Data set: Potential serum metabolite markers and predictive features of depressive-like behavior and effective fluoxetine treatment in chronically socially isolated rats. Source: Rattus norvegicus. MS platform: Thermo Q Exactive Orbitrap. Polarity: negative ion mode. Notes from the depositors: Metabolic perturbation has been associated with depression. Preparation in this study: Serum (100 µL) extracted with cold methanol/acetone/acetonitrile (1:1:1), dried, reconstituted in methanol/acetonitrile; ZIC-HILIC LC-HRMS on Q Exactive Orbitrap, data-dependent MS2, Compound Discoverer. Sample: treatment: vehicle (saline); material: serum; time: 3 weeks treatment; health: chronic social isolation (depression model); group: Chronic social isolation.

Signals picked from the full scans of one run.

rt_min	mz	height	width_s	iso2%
10.11	187.0982	5.1e4	32	-
10.16	225.0769	5.1e5	16	-
10.16	223.0463	4.4e5	29	-
10.16	225.0440	3.7e5	16	-
10.16	99.0097	3.3e5	16	-
10.16	267.0717	2.7e5	13	-
10.16	367.1051	2.5e5	22	-
10.16	225.0835	2.3e5	16	-
10.16	293.0489	2.0e5	16	-
10.16	138.0571	1.9e5	10	-
10.16	300.0756	1.9e5	16	-
10.16	285.0826	1.7e5	19	-
10.16	72.9932	1.6e5	26	-
10.16	131.0725	1.5e5	215	-
10.16	306.9991	1.4e5	19	-
10.16	122.0260	1.4e5	22	-
10.16	272.0972	1.4e5	10	-
10.16	178.9949	1.3e5	19	-
10.16	87.0456	1.3e5	13	-
10.16	568.3618	1.1e5	32	-
10.16	159.0307	1.0e5	19	-
10.16	158.0832	9.6e4	85	-
10.16	198.0236	9.6e4	26	-
10.16	308.9965	9.3e4	19	-
10.16	135.0348	8.9e4	22	-
10.16	144.0313	8.2e4	29	-
10.16	219.0151	7.7e4	32	-
10.16	160.8978	6.5e4	39	-
10.16	82.0302	6.1e4	22	-
10.16	311.1095	4.4e4	19	-
10.16	126.0208	4.4e4	45	-
10.16	98.0257	3.5e4	59	-
10.21	315.0933	5.4e5	19	-
10.21	239.0774	4.1e5	19	-
10.21	128.9343	3.3e5	62	17
10.21	259.9862	3.3e5	10	-
10.21	131.0473	1.7e5	29	-
10.21	129.0206	1.7e5	36	-
10.21	340.9602	9.5e4	32	-
10.21	564.3303	8.5e4	36	-
10.21	329.1091	8.3e4	22	-
10.21	96.0099	7.8e4	52	-
10.21	195.0517	6.5e4	29	-
10.21	319.9841	5.9e4	26	-
10.21	163.0621	5.5e4	22	-
10.21	253.0564	5.3e4	29	-
10.27	117.0207	4.3e5	23	-
10.27	118.9054	1.8e5	55	-
10.27	302.0727	1.7e5	10	-
10.27	120.0137	1.4e5	32	-
10.27	115.0050	1.3e5	35	-
10.27	375.1144	1.0e5	10	-
10.27	203.9372	8.3e4	16	-
10.27	120.9024	7.7e4	55	-
10.27	541.3342	7.1e4	13	-
10.27	162.8950	5.5e4	52	-
10.27	390.8703	5.4e4	20	-
10.27	259.0129	5.0e4	13	-
10.27	92.9755	4.8e4	59	-
10.27	104.9549	4.6e4	16	-
10.27	362.8752	4.5e4	16	-
10.27	80.9752	3.0e4	20	-
10.32	187.9425	3.3e5	49	-
10.32	232.9314	2.3e5	29	-
10.32	155.8752	1.9e5	26	-
10.32	102.9579	1.5e5	16	-
10.32	140.9873	1.1e5	29	-
10.32	92.9286	8.8e4	13	-
10.32	135.0364	7.3e4	26	-
10.32	94.9258	5.0e4	13	-
10.32	124.0086	3.8e4	13	-
10.32	111.0101	3.2e4	56	-
10.32	129.9769	2.8e4	23	-
10.32	180.9739	2.4e4	23	-
10.32	323.0786	2.2e4	10	-
10.32	163.9091	1.9e4	20	-
10.32	166.0155	1.7e4	23	-
10.38	134.8663	4.1e5	23	-
10.38	164.8370	3.3e5	13	-
10.38	187.8617	1.6e5	13	-
10.38	229.9373	1.2e5	26	-
10.38	235.9264	1.2e5	13	-
10.38	189.8588	1.1e5	20	-
10.38	157.8730	7.4e4	23	-
10.38	186.9346	6.5e4	30	-
10.38	248.9217	4.4e4	13	-
10.38	119.9482	3.5e4	20	-
10.38	174.0417	3.1e4	13	-
10.38	138.0320	2.8e4	26	-
10.38	88.0411	2.6e4	17	-
10.38	187.0426	2.2e4	20	-
10.43	82.9545	2.4e5	17	-
10.43	157.0126	1.5e5	30	-
10.43	229.9525	8.9e4	20	-
10.43	130.0521	8.5e4	16	-
10.43	83.0254	7.1e4	39	-
10.43	170.8341	6.4e4	17	-
10.43	208.9351	4.6e4	17	-
10.43	357.1038	4.4e4	10	-
10.43	168.8371	3.4e4	16	-
